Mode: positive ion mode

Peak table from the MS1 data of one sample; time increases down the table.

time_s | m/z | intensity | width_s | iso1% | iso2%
388 | 166.087 | 1.8e1 | 5 | - | -
388 | 158.000 | 1.6e1 | 6 | - | -
388 | 114.970 | 1.1e1 | 14 | - | -
389 | 110.020 | 1.8e1 | 3 | - | -
389 | 128.957 | 4.7e1 | 3 | - | -
389 | 186.960 | 4.5e1 | 28 | - | -
389 | 139.989 | 1.3e1 | 4 | - | -
389 | 145.937 | 1.3e1 | 7 | - | -
390 | 111.989 | 2.4e1 | 6 | - | -
390 | 597.299 | 1.5e1 | 4 | - | -
391 | 236.952 | 6.4e0 | 4 | - | -
392 | 102.089 | 6.2e0 | 9 | - | -
392 | 112.019 | 2.7e1 | 27 | - | -
392 | 171.994 | 6.1e0 | 3 | - | -
393 | 141.961 | 3.8e1 | 7 | - | -
393 | 111.524 | 9.0e0 | 3 | - | -
393 | 114.979 | 1.2e1 | 2 | - | -
394 | 115.967 | 2.1e1 | 4 | - | -
395 | 102.032 | 8.0e0 | 4 | - | -
395 | 112.016 | 2.3e1 | 5 | - | -
395 | 550.310 | 1.9e1 | 3 | - | -
395 | 801.302 | 1.8e1 | 5 | - | -
395 | 241.883 | 1.1e1 | 3 | - | -
396 | 315.240 | 3.4e1 | 6 | - | -
396 | 947.282 | 9.1e0 | 6 | - | -
397 | 141.965 | 4.8e1 | 7 | - | -
397 | 764.417 | 1.4e1 | 5 | - | -
397 | 513.320 | 1.1e1 | 3 | - | -
397 | 172.000 | 1.3e1 | 6 | - | -
398 | 114.975 | 1.0e1 | 4 | - | -
399 | 115.968 | 1.6e1 | 4 | - | -
399 | 111.986 | 2.0e1 | 3 | - | -
400 | 184.995 | 9.1e0 | 5 | - | -
400 | 169.981 | 1.8e1 | 9 | - | -
401 | 149.957 | 1.0e1 | 5 | - | -
401 | 159.966 | 1.4e1 | 7 | - | -
403 | 145.932 | 1.5e1 | 8 | - | -
403 | 201.008 | 7.1e0 | 2 | - | -
403 | 159.122 | 1.3e1 | 5 | - | -
403 | 182.991 | 1.1e1 | 3 | - | -
404 | 113.021 | 8.1e0 | 4 | - | -
404 | 201.008 | 7.1e0 | 2 | - | -
405 | 112.018 | 2.8e1 | 8 | - | -
406 | 115.967 | 2.0e1 | 8 | - | -
406 | 111.525 | 8.1e0 | 3 | - | -
407 | 113.015 | 6.1e0 | 3 | - | -
408 | 100.509 | 1.6e1 | 5 | - | -
408 | 184.991 | 9.1e0 | 4 | - | -
408 | 983.232 | 8.1e0 | 5 | - | -
408 | 112.020 | 3.0e1 | 5 | - | -
409 | 171.997 | 1.2e1 | 4 | - | -
410 | 154.998 | 1.4e1 | 3 | - | -
411 | 128.953 | 4.2e1 | 8 | - | -
411 | 184.987 | 8.3e0 | 3 | - | -
412 | 158.001 | 2.3e1 | 3 | - | -
413 | 112.016 | 3.0e1 | 6 | - | -
413 | 100.512 | 1.8e1 | 4 | - | -
414 | 110.022 | 2.0e1 | 4 | - | -
415 | 102.099 | 8.8e0 | 5 | - | -
415 | 114.978 | 7.1e0 | 4 | - | -
416 | 117.935 | 7.1e0 | 7 | - | -
416 | 111.523 | 1.2e1 | 3 | - | -
417 | 315.253 | 8.0e0 | 6 | - | -
417 | 112.518 | 8.0e0 | 3 | - | -
419 | 112.019 | 3.3e1 | 11 | - | -
419 | 557.164 | 3.0e1 | 4 | - | -
419 | 112.960 | 1.2e1 | 6 | - | -
419 | 258.896 | 8.4e0 | 7 | - | -
419 | 143.963 | 8.1e0 | 6 | - | -
420 | 182.976 | 1.3e1 | 4 | - | -
420 | 631.165 | 1.0e1 | 6 | - | -
420 | 273.182 | 8.1e0 | 5 | - | -
420 | 100.510 | 1.6e1 | 16 | - | -
422 | 114.976 | 1.5e1 | 5 | - | -
422 | 130.007 | 1.0e1 | 3 | - | -
422 | 182.979 | 9.0e0 | 6 | - | -
422 | 113.019 | 9.1e0 | 4 | - | -
422 | 102.019 | 8.1e0 | 4 | - | -
423 | 141.963 | 4.7e1 | 26 | - | -
423 | 714.076 | 2.3e1 | 3 | - | -
423 | 110.020 | 2.1e1 | 9 | - | -
423 | 139.990 | 1.7e1 | 6 | - | -
424 | 141.961 | 4.3e1 | 17 | - | -
424 | 330.082 | 2.1e1 | 5 | - | -
424 | 115.968 | 1.6e1 | 10 | - | -
424 | 154.998 | 1.6e1 | 5 | - | -
424 | 111.524 | 1.4e1 | 3 | - | -
424 | 1123.129 | 7.3e0 | 7 | - | -
426 | 1464.379 | 6.1e0 | 5 | - | -
427 | 391.152 | 1.0e1 | 4 | - | -
427 | 159.121 | 4.4e1 | 6 | - | -
427 | 374.302 | 3.2e1 | 3 | - | -
427 | 603.423 | 3.2e1 | 4 | 54 | -
427 | 621.438 | 2.5e1 | 3 | - | -
427 | 362.148 | 2.0e1 | 5 | - | -
428 | 360.285 | 5.3e1 | 5 | - | -
428 | 267.071 | 4.4e1 | 6 | - | -
428 | 311.229 | 3.8e1 | 5 | - | -
428 | 387.153 | 3.2e1 | 4 | - | -
428 | 135.120 | 2.2e1 | 6 | - | -
428 | 167.141 | 1.8e1 | 4 | - | -
428 | 424.162 | 1.8e1 | 6 | - | -
428 | 708.382 | 4.8e1 | 4 | - | -
428 | 1091.516 | 3.3e1 | 5 | 87 | -
428 | 716.389 | 3.3e1 | 4 | - | -
428 | 695.406 | 2.5e1 | 4 | - | -
428 | 167.148 | 2.2e1 | 5 | - | -
428 | 107.090 | 1.9e1 | 3 | - | -
428 | 121.105 | 9.3e0 | 4 | - | -
428 | 488.359 | 8.1e0 | 4 | - | -
429 | 382.157 | 2.1e1 | 5 | - | -
429 | 265.218 | 2.0e1 | 4 | - | -
429 | 375.308 | 1.1e1 | 4 | - | -
429 | 257.197 | 4.6e1 | 4 | - | -
430 | 267.067 | 3.7e1 | 4 | - | -
430 | 235.171 | 2.2e1 | 6 | - | -
431 | 498.164 | 2.1e1 | 4 | - | -
431 | 112.958 | 1.0e1 | 5 | - | -
431 | 141.966 | 3.3e1 | 5 | - | -
431 | 387.153 | 2.2e1 | 4 | - | -
432 | 315.238 | 2.0e1 | 6 | - | -
432 | 111.986 | 1.6e1 | 4 | - | -
432 | 661.291 | 4.7e1 | 4 | - | -
432 | 594.298 | 1.1e1 | 4 | - | -
433 | 139.995 | 1.6e1 | 5 | - | -
433 | 114.967 | 9.1e0 | 3 | - | -
433 | 297.230 | 1.9e1 | 6 | - | -
433 | 367.182 | 1.8e1 | 3 | - | -
433 | 603.290 | 8.1e0 | 4 | - | -
435 | 112.970 | 1.1e1 | 5 | - | -
435 | 100.507 | 1.1e1 | 6 | - | -
436 | 111.981 | 2.2e1 | 5 | - | -
436 | 141.962 | 4.2e1 | 8 | - | -
436 | 675.257 | 1.3e1 | 6 | - | -
436 | 111.520 | 1.1e1 | 7 | - | -
437 | 241.888 | 1.5e1 | 5 | - | -
438 | 102.093 | 6.1e0 | 5 | - | -
438 | 158.003 | 1.8e1 | 5 | - | -
440 | 186.964 | 4.5e1 | 9 | - | -
440 | 112.962 | 1.6e1 | 5 | - | -
440 | 102.036 | 6.1e0 | 4 | - | -
441 | 143.959 | 1.9e1 | 8 | - | -
442 | 110.021 | 2.8e1 | 10 | - | -
442 | 145.939 | 1.3e1 | 7 | - | -
443 | 186.960 | 4.3e1 | 5 | - | -
444 | 154.997 | 2.0e1 | 14 | - | -
444 | 171.996 | 1.5e1 | 8 | - | -
444 | 112.523 | 8.1e0 | 5 | - | -
444 | 100.512 | 1.6e1 | 2 | - | -
445 | 112.957 | 1.1e1 | 5 | - | -
445 | 114.971 | 8.1e0 | 3 | - | -
446 | 117.945 | 1.1e1 | 5 | - | -
448 | 128.956 | 5.1e1 | 27 | - | -
448 | 141.962 | 4.4e1 | 7 | - | -
448 | 100.012 | 8.1e0 | 7 | - | -
448 | 111.986 | 2.7e1 | 15 | - | -
448 | 143.964 | 1.3e1 | 5 | - | -
449 | 186.962 | 3.6e1 | 8 | - | -
450 | 147.121 | 4.9e1 | 7 | - | -
450 | 123.120 | 1.1e1 | 5 | - | -
450 | 166.137 | 8.1e0 | 8 | - | -
451 | 285.067 | 1.2e1 | 3 | - | -
451 | 100.508 | 1.1e1 | 2 | - | -
451 | 156.968 | 9.1e0 | 5 | - | -
451 | 211.143 | 1.7e1 | 3 | - | -
451 | 324.092 | 1.3e1 | 4 | - | -
452 | 196.148 | 4.5e1 | 6 | - | -
453 | 683.467 | 4.5e1 | 4 | - | -
453 | 348.281 | 4.3e1 | 3 | - | -
453 | 1097.579 | 3.6e1 | 3 | - | -
453 | 179.146 | 1.7e1 | 3 | - | -
453 | 489.360 | 3.2e1 | 4 | - | -
453 | 308.091 | 2.4e1 | 2 | - | -
453 | 125.096 | 1.2e1 | 6 | - | -
454 | 712.408 | 3.8e1 | 6 | - | -
454 | 367.154 | 3.5e1 | 5 | - | -
454 | 489.370 | 2.8e1 | 3 | - | -
454 | 596.305 | 2.4e1 | 3 | 58 | -
454 | 607.457 | 2.0e1 | 4 | - | -
454 | 696.399 | 1.9e1 | 4 | - | -
454 | 1101.593 | 1.7e1 | 3 | - | -
454 | 726.388 | 1.4e1 | 4 | - | -
454 | 1045.642 | 1.3e1 | 5 | - | -
454 | 325.106 | 1.1e1 | 5 | - | -
454 | 251.078 | 1.1e1 | 5 | - | -
454 | 175.074 | 9.1e0 | 5 | - | -
454 | 330.276 | 8.1e0 | 3 | - | -
454 | 362.297 | 4.3e1 | 6 | - | -
454 | 267.074 | 3.5e1 | 6 | - | -
454 | 376.309 | 3.5e1 | 3 | - | -
454 | 720.432 | 3.2e1 | 4 | - | -
454 | 721.423 | 2.8e1 | 4 | - | -
454 | 1461.954 | 2.1e1 | 8 | - | -
455 | 130.971 | 4.0e1 | 2 | - | -
455 | 389.171 | 2.9e1 | 6 | - | -
455 | 171.997 | 1.1e1 | 3 | - | -
455 | 301.262 | 1.2e1 | 5 | - | -
456 | 147.121 | 3.1e1 | 4 | - | -
456 | 508.382 | 1.5e1 | 3 | - | -
456 | 111.526 | 7.1e0 | 8 | - | -
457 | 131.085 | 6.1e0 | 5 | - | -
458 | 603.324 | 4.6e1 | 3 | - | -
458 | 167.145 | 2.5e1 | 9 | - | -
458 | 125.095 | 9.1e0 | 3 | - | -
458 | 236.075 | 9.1e0 | 4 | - | -
459 | 133.105 | 4.4e1 | 13 | - | -
459 | 718.417 | 4.1e1 | 3 | - | -
459 | 137.135 | 4.0e1 | 5 | - | -
459 | 109.104 | 1.1e1 | 4 | - | -
459 | 981.470 | 1.1e1 | 3 | - | -
459 | 113.097 | 6.1e0 | 8 | - | -
459 | 569.369 | 2.7e1 | 4 | - | -
459 | 452.233 | 2.2e1 | 4 | - | -
459 | 454.293 | 1.4e1 | 3 | - | -
460 | 135.121 | 4.7e1 | 12 | - | -
460 | 119.088 | 4.3e1 | 6 | - | -
460 | 362.291 | 2.8e1 | 3 | - | -
460 | 272.084 | 1.6e1 | 4 | - | -
460 | 123.081 | 1.6e1 | 4 | - | -
460 | 426.184 | 1.6e1 | 3 | - | -
460 | 484.256 | 3.5e1 | 4 | - | -
460 | 105.070 | 2.3e1 | 7 | - | -
461 | 215.167 | 1.5e1 | 3 | - | -
461 | 536.166 | 1.4e1 | 5 | - | -
461 | 386.174 | 1.3e1 | 3 | - | -
461 | 107.089 | 1.2e1 | 6 | - | -
461 | 121.105 | 2.4e1 | 8 | - | -
462 | 484.242 | 2.6e1 | 6 | - | -
462 | 110.021 | 1.7e1 | 7 | - | -
462 | 100.508 | 1.2e1 | 7 | - | -
463 | 130.969 | 4.6e1 | 4 | - | -
463 | 749.322 | 1.7e1 | 2 | - | -
463 | 752.326 | 9.1e0 | 3 | - | -
464 | 109.099 | 1.4e1 | 4 | - | -
467 | 158.007 | 1.7e1 | 5 | - | -
467 | 165.988 | 8.1e0 | 5 | - | -
468 | 111.522 | 1.4e1 | 3 | - | -
468 | 102.019 | 8.5e0 | 8 | - | -
468 | 853.185 | 6.1e0 | 4 | - | -
469 | 114.967 | 1.1e1 | 2 | - | -
469 | 130.011 | 1.0e1 | 4 | - | -
469 | 145.934 | 1.4e1 | 5 | - | -
470 | 112.019 | 3.6e1 | 12 | - | -
470 | 100.511 | 1.6e1 | 5 | - | -
470 | 182.985 | 1.6e1 | 6 | - | -
471 | 186.963 | 4.8e1 | 13 | - | -
471 | 111.986 | 2.0e1 | 9 | - | -
471 | 114.976 | 8.1e0 | 6 | - | -
472 | 141.963 | 4.8e1 | 10 | - | -
472 | 158.006 | 1.3e1 | 4 | - | -
472 | 684.249 | 1.1e1 | 6 | - | -
472 | 137.987 | 7.1e0 | 3 | - | -
472 | 159.971 | 1.6e1 | 7 | - | -
473 | 184.989 | 9.1e0 | 5 | - | -
473 | 117.957 | 8.9e0 | 5 | - | -
473 | 513.287 | 2.3e1 | 6 | - | -
473 | 532.303 | 2.1e1 | 5 | - | -
474 | 505.285 | 2.3e1 | 6 | - | -
474 | 169.980 | 1.9e1 | 5 | - | -
475 | 583.305 | 7.1e0 | 5 | - | -
475 | 141.003 | 7.1e0 | 7 | - | -
475 | 640.259 | 2.0e1 | 4 | - | -
475 | 100.508 | 1.9e1 | 10 | - | -
475 | 154.993 | 1.8e1 | 4 | - | -
475 | 1461.782 | 1.8e1 | 4 | - | -
475 | 156.969 | 1.3e1 | 7 | - | -
476 | 299.248 | 2.3e1 | 6 | - | -
477 | 302.253 | 1.5e1 | 5 | - | -
477 | 139.992 | 1.4e1 | 7 | - | -
477 | 184.980 | 1.3e1 | 6 | - | -
478 | 137.987 | 6.1e0 | 5 | - | -
478 | 283.248 | 2.7e1 | 8 | - | -
479 | 117.968 | 7.3e0 | 4 | - | -
479 | 115.967 | 1.5e1 | 16 | - | -
479 | 1461.680 | 1.5e1 | 3 | - | -
480 | 143.965 | 1.5e1 | 3 | - | -
480 | 531.303 | 3.2e1 | 5 | - | -
480 | 551.314 | 1.3e1 | 3 | - | -
481 | 154.990 | 1.3e1 | 4 | - | -
481 | 145.938 | 1.2e1 | 4 | - | -
482 | 617.236 | 6.5e0 | 3 | - | -
482 | 112.960 | 1.4e1 | 7 | - | -
483 | 186.959 | 4.5e1 | 8 | - | -
483 | 159.964 | 1.6e1 | 5 | - | -
483 | 100.511 | 1.5e1 | 5 | - | -
483 | 273.221 | 8.1e0 | 4 | - | -
483 | 100.013 | 7.1e0 | 12 | - | -
484 | 115.967 | 1.9e1 | 16 | - | -
484 | 636.244 | 1.6e1 | 6 | - | -
485 | 241.892 | 1.6e1 | 6 | - | -
486 | 186.963 | 5.0e1 | 4 | - | -
486 | 141.961 | 4.8e1 | 15 | - | -
486 | 158.005 | 1.4e1 | 4 | - | -
486 | 117.964 | 1.0e1 | 5 | - | -
488 | 140.986 | 6.9e0 | 5 | - | -
489 | 154.990 | 2.2e1 | 6 | - | -
489 | 111.524 | 1.1e1 | 6 | - | -
490 | 169.979 | 2.3e1 | 11 | - | -
490 | 112.955 | 1.0e1 | 12 | - | -
490 | 158.005 | 1.4e1 | 2 | - | -
490 | 143.963 | 1.4e1 | 9 | - | -
490 | 156.971 | 1.3e1 | 6 | - | -
491 | 130.014 | 7.1e0 | 4 | - | -
492 | 154.996 | 1.9e1 | 5 | - | -
494 | 228.199 | 3.0e1 | 10 | - | -
494 | 201.007 | 1.1e1 | 4 | - | -
495 | 258.892 | 8.1e0 | 3 | - | -
495 | 165.982 | 7.1e0 | 5 | - | -
496 | 156.967 | 1.2e1 | 5 | - | -
496 | 113.019 | 8.8e0 | 13 | - | -
496 | 110.523 | 7.1e0 | 5 | - | -
497 | 186.958 | 4.6e1 | 6 | - | -
497 | 111.984 | 2.0e1 | 11 | - | -
497 | 112.961 | 1.1e1 | 5 | - | -
498 | 110.021 | 2.7e1 | 42 | - | -
498 | 117.963 | 7.1e0 | 7 | - | -
500 | 115.970 | 2.1e1 | 4 | - | -
501 | 241.890 | 1.4e1 | 6 | - | -
501 | 102.094 | 6.1e0 | 7 | - | -
502 | 169.980 | 2.1e1 | 3 | - | -
502 | 114.976 | 1.0e1 | 5 | - | -
502 | 199.986 | 6.1e0 | 4 | - | -
503 | 139.994 | 1.7e1 | 5 | - | -
503 | 112.965 | 9.1e0 | 3 | - | -
503 | 186.962 | 5.0e1 | 6 | - | -
504 | 159.966 | 1.5e1 | 4 | - | -
505 | 160.969 | 6.1e0 | 5 | - | -
505 | 158.005 | 2.1e1 | 3 | - | -
505 | 113.017 | 9.0e0 | 6 | - | -
506 | 115.967 | 1.5e1 | 4 | - | -
506 | 112.519 | 6.8e0 | 4 | - | -
509 | 265.110 | 1.5e1 | 3 | - | -
509 | 139.992 | 2.1e1 | 7 | - | -
509 | 143.959 | 1.4e1 | 7 | - | -
510 | 141.965 | 4.7e1 | 8 | - | -
510 | 171.997 | 2.0e1 | 9 | - | -
512 | 114.975 | 1.6e1 | 6 | - | -
512 | 112.523 | 7.1e0 | 7 | - | -
514 | 154.992 | 2.4e1 | 5 | - | -
514 | 143.968 | 1.3e1 | 3 | - | -
514 | 142.963 | 1.0e1 | 3 | - | -
514 | 112.017 | 4.3e1 | 13 | - | -
514 | 145.932 | 2.1e1 | 4 | - | -
515 | 1461.904 | 1.0e1 | 2 | - | -
515 | 141.962 | 4.5e1 | 4 | - | -
515 | 112.967 | 1.3e1 | 4 | - | -
517 | 100.510 | 2.2e1 | 17 | - | -
517 | 112.519 | 1.1e1 | 5 | - | -
518 | 111.521 | 1.5e1 | 11 | - | -
518 | 265.106 | 1.3e1 | 10 | - | -
519 | 140.994 | 1.0e1 | 4 | - | -
519 | 143.961 | 1.5e1 | 3 | - | -
520 | 169.979 | 2.0e1 | 16 | - | -
520 | 1461.671 | 6.1e0 | 4 | - | -
520 | 126.962 | 9.1e0 | 6 | - | -
521 | 158.006 | 1.4e1 | 3 | - | -
521 | 102.033 | 6.1e0 | 4 | - | -
522 | 111.987 | 2.5e1 | 5 | - | -
522 | 130.010 | 1.3e1 | 3 | - | -
524 | 171.996 | 1.3e1 | 3 | - | -
524 | 112.960 | 1.8e1 | 4 | - | -
525 | 110.020 | 3.4e1 | 5 | - | -
525 | 241.886 | 1.4e1 | 5 | - | -
526 | 184.988 | 1.1e1 | 5 | - | -
526 | 140.994 | 8.1e0 | 4 | - | -
526 | 141.963 | 4.8e1 | 8 | - | -
526 | 115.967 | 2.0e1 | 14 | - | -
527 | 111.983 | 1.8e1 | 4 | - | -
528 | 153.976 | 8.5e0 | 3 | - | -
528 | 275.209 | 1.1e1 | 5 | - | -
528 | 112.518 | 8.4e0 | 4 | - | -
529 | 149.955 | 1.2e1 | 5 | - | -
529 | 113.015 | 8.1e0 | 7 | - | -
529 | 102.014 | 6.1e0 | 4 | - | -
530 | 171.993 | 1.6e1 | 7 | - | -
530 | 171.999 | 1.5e1 | 10 | - | -
531 | 110.020 | 3.1e1 | 27 | - | -
531 | 112.516 | 1.3e1 | 2 | - | -
533 | 114.979 | 7.1e0 | 7 | - | -
533 | 111.988 | 2.5e1 | 4 | - | -
533 | 139.989 | 2.0e1 | 3 | - | -
533 | 114.971 | 1.0e1 | 6 | - | -
533 | 165.987 | 9.7e0 | 4 | - | -
535 | 169.979 | 1.7e1 | 13 | - | -
536 | 184.989 | 2.2e1 | 5 | - | -
537 | 241.893 | 2.0e1 | 13 | - | -
537 | 143.966 | 1.2e1 | 10 | - | -
537 | 101.075 | 7.1e0 | 3 | - | -
538 | 113.020 | 1.1e1 | 4 | - | -
538 | 417.251 | 6.1e0 | 4 | - | -
538 | 112.963 | 1.8e1 | 7 | - | -
539 | 419.224 | 4.3e1 | 5 | - | -
539 | 147.072 | 1.1e1 | 3 | - | -
539 | 145.934 | 1.2e1 | 7 | - | -
540 | 390.196 | 6.1e0 | 5 | - | -
540 | 486.105 | 4.6e1 | 4 | - | -
541 | 790.392 | 3.6e1 | 6 | - | -
541 | 366.044 | 2.0e1 | 6 | - | -
541 | 171.999 | 1.3e1 | 4 | - | -
541 | 129.056 | 8.0e0 | 4 | - | -
